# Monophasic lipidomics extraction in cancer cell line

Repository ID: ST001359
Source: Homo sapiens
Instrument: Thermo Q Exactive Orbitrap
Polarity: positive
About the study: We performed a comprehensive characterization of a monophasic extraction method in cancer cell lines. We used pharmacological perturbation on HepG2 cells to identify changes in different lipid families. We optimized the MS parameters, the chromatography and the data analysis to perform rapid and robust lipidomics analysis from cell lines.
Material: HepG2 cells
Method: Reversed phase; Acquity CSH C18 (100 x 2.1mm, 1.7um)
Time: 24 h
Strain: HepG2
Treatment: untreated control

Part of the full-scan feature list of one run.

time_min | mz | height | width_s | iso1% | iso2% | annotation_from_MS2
13.43 | 888.800 | 1.1e7 | 12 | 66 | - |
13.45 | 823.677 | 6.0e6 | 13 | 63 | 17 |
13.47 | 844.738 | 5.4e7 | 10 | 61 | - | TG 50:4, C53H94O6 [M+NH4]+
13.55 | 868.738 | 1.6e7 | 5 | 60 | - | TG 52:6, C55H94O6 [M+NH4]+
13.55 | 894.754 | 5.1e7 | 5 | 64 | - | TG 54:7, C57H96O6 [M+NH4]+
13.57 | 920.769 | 3.0e7 | 6 | 68 | - |
13.57 | 700.627 | 1.0e7 | 5 | 47 | 12 |
13.58 | 780.708 | 1.5e7 | 6 | 51 | 16 | TG 45:1, C48H90O6 [M+NH4]+
13.59 | 806.724 | 2.6e7 | 7 | 56 | 18 | TG 47:2, C50H92O6 [M+NH4]+
13.69 | 832.739 | 1.6e7 | 12 | 59 | - | TG 49:3, C52H94O6 [M+NH4]+
13.74 | 870.754 | 4.1e7 | 8 | 63 | - |
13.74 | 896.769 | 3.9e7 | 6 | 65 | - |
13.74 | 858.754 | 1.2e7 | 8 | 64 | - | TG 51:4, C54H96O6 [M+NH4]+
13.78 | 908.769 | 6.2e6 | 4 | 58 | - | C58H102NO6+
13.79 | 768.708 | 4.1e7 | 5 | 50 | 13 |
13.79 | 864.799 | 3.0e7 | 6 | 64 | 19 |
13.79 | 799.678 | 9.1e6 | 6 | 53 | 14 |
13.79 | 878.815 | 9.0e6 | 6 | 59 | 23 |
13.82 | 794.724 | 4.8e8 | 6 | 56 | 17 |
13.83 | 820.739 | 1.0e9 | 7 | 57 | 18 | TG 48:2, C51H94O6 [M+NH4]+
13.83 | 825.693 | 1.9e7 | 8 | 55 | 17 | C51H94O6 [M+Na]+
13.83 | 549.488 | 7.3e6 | 8 | 34 | 7 | C35H65O4+
13.85 | 846.754 | 7.2e8 | 9 | 60 | 19 | TG 50:3, C53H96O6 [M+NH4]+
13.85 | 890.816 | 5.7e7 | 8 | 62 | 20 |
13.86 | 916.832 | 3.8e7 | 11 | - | - |
13.89 | 851.708 | 1.6e7 | 11 | 58 | 18 |
13.89 | 884.769 | 6.7e6 | 12 | 68 | - | TG 53:5, C56H98O6 [M+NH4]+
13.89 | 714.618 | 6.5e6 | 4 | 62 | 13 | CE 22:6, C49H76O2 [M+NH4]+
13.91 | 917.835 | 2.5e7 | 11 | - | - |
13.93 | 872.769 | 2.9e8 | 9 | 63 | - |
13.95 | 942.847 | 1.8e7 | 9 | 66 | - |
13.95 | 877.724 | 1.2e7 | 9 | 57 | - |
13.95 | 782.723 | 6.8e6 | 9 | 61 | 18 | TG 45:0, C48H92O6 [M+NH4]+
13.98 | 910.785 | 6.1e6 | 8 | 69 | - | TG 55:6, C58H100O6 [M+NH4]+
13.99 | 896.770 | 4.1e7 | 4 | 64 | - | TG 54:6, C57H98O6 [M+NH4]+
14.01 | 922.785 | 1.4e8 | 4 | 64 | - |
14.01 | 948.800 | 7.0e7 | 5 | 70 | - |
14.01 | 927.740 | 7.4e6 | 5 | 68 | - |
14.01 | 992.863 | 6.2e6 | 4 | 72 | - |
14.04 | 834.755 | 2.1e8 | 6 | 58 | 18 | TG 49:2, C52H96O6 [M+NH4]+
14.04 | 808.740 | 9.3e7 | 5 | 56 | 16 |
14.04 | 904.832 | 2.1e7 | 6 | 66 | 22 |
14.04 | 930.847 | 1.3e7 | 20 | 64 | - |
14.04 | 878.816 | 1.0e7 | 6 | 64 | 20 |
14.04 | 839.710 | 8.2e6 | 7 | 56 | 20 |
14.05 | 860.770 | 1.4e8 | 8 | 63 | 20 | TG 51:3, C54H98O6 [M+NH4]+
14.10 | 956.861 | 7.6e6 | 6 | 58 | - |
14.12 | 886.785 | 4.1e7 | 7 | 65 | 23 | TG 53:4, C56H100O6 [M+NH4]+
14.15 | 898.785 | 1.1e8 | 15 | 65 | - | TG 54:5, C57H100O6 [M+NH4]+
14.15 | 952.822 | 1.0e7 | 12 | - | - |
14.15 | 968.863 | 8.1e6 | 15 | 64 | 36 |
14.15 | 994.879 | 7.4e6 | 5 | 65 | 25 |
14.15 | 929.756 | 7.1e6 | 6 | 58 | 21 | C59H102NaO6+
14.15 | 903.740 | 6.6e6 | 8 | 64 | 24 |
14.17 | 924.801 | 1.1e8 | 5 | 68 | 25 | TG 56:6, C59H102O6 [M+NH4]+
14.22 | 523.472 | 6.8e6 | 5 | 35 | - | C33H63O4+
14.22 | 827.711 | 6.3e6 | 8 | 47 | 16 |
14.23 | 796.739 | 6.0e7 | 4 | 58 | 14 | TG 46:0, C49H94O6 [M+NH4]+
14.23 | 549.488 | 2.3e7 | 7 | 33 | - |
14.23 | 575.503 | 1.6e7 | 8 | 42 | - |
14.23 | 577.519 | 1.3e7 | 9 | 41 | 8 |
14.23 | 603.535 | 6.0e6 | 9 | 39 | - |
14.24 | 848.770 | 3.1e9 | 6 | 60 | 18 | TG 50:2, C53H98O6 [M+NH4]+
14.24 | 822.755 | 1.2e9 | 4 | 57 | 17 | TG 48:1, C51H96O6 [M+NH4]+
14.24 | 950.816 | 3.7e7 | 11 | 74 | - | TG 58:7, C61H104O6 [M+NH4]+
14.24 | 892.831 | 2.2e7 | 8 | 70 | 23 |
14.24 | 976.832 | 1.5e7 | 7 | 67 | 24 | TG 60:8, C63H106O6 [M+NH4]+
14.26 | 918.847 | 5.0e7 | 10 | 67 | - |
14.27 | 874.785 | 1.6e9 | 9 | 63 | 21 |
14.29 | 912.799 | 1.5e7 | 6 | 57 | - | C58H106NO6+
14.32 | 900.800 | 6.9e8 | 7 | 66 | 23 |
14.32 | 369.351 | 9.6e7 | 5 | 30 | 4 |
14.32 | 944.863 | 4.5e7 | 9 | 65 | - |
14.32 | 853.725 | 1.8e7 | 13 | 54 | 18 | C53H98O6 [M+Na]+
14.32 | 640.603 | 6.3e6 | 5 | 46 | 8 | CE 16:1, C43H74O2 [M+NH4]+
14.32 | 874.856 | 6.3e6 | 8 | 58 | - |
14.34 | 879.740 | 3.6e7 | 6 | 60 | 20 |
14.34 | 810.755 | 2.4e7 | 6 | 53 | 18 |
14.34 | 905.755 | 2.1e7 | 7 | 64 | 22 |
14.38 | 970.878 | 1.9e7 | 8 | 71 | - |
14.39 | 950.816 | 3.1e7 | 5 | 67 | - |
14.41 | 867.741 | 1.5e7 | 6 | 58 | 18 |
14.41 | 893.756 | 9.5e6 | 8 | 54 | 18 |
14.43 | 862.786 | 5.5e8 | 6 | 62 | 20 |
14.43 | 888.801 | 3.0e8 | 7 | 65 | 22 | TG 53:3, C56H102O6 [M+NH4]+
14.43 | 836.771 | 2.0e8 | 9 | 59 | 18 | TG 49:1, C52H98O6 [M+NH4]+
14.44 | 932.863 | 4.5e7 | 6 | 69 | 23 |
14.44 | 958.878 | 2.4e7 | 9 | 65 | - |
14.44 | 906.847 | 2.0e7 | 7 | 65 | 22 |
14.45 | 952.831 | 5.9e7 | 8 | 71 | 25 | TG 58:6, C61H106O6 [M+NH4]+
14.47 | 926.816 | 1.7e8 | 6 | 65 | - | TG 56:5, C59H104O6 [M+NH4]+
14.47 | 971.882 | 1.3e7 | 5 | - | - |
14.47 | 996.894 | 9.7e6 | 6 | 69 | 35 |
14.47 | 984.894 | 8.6e6 | 5 | 67 | - |
14.49 | 914.816 | 4.1e7 | 7 | 69 | 26 | TG 55:4, C58H104O6 [M+NH4]+
14.52 | 978.847 | 2.7e7 | 9 | 68 | 27 | TG 60:7, C63H108O6 [M+NH4]+
14.52 | 1004.863 | 8.8e6 | 5 | 74 | 26 | C65H114NO6+
14.53 | 940.831 | 8.5e6 | 5 | 76 | 29 | TG 57:5, C60H106O6 [M+NH4]+
14.55 | 972.894 | 4.6e7 | 4 | 67 | 24 |
14.55 | 881.756 | 1.4e7 | 13 | 68 | 20 | C55H102O6 [M+Na]+
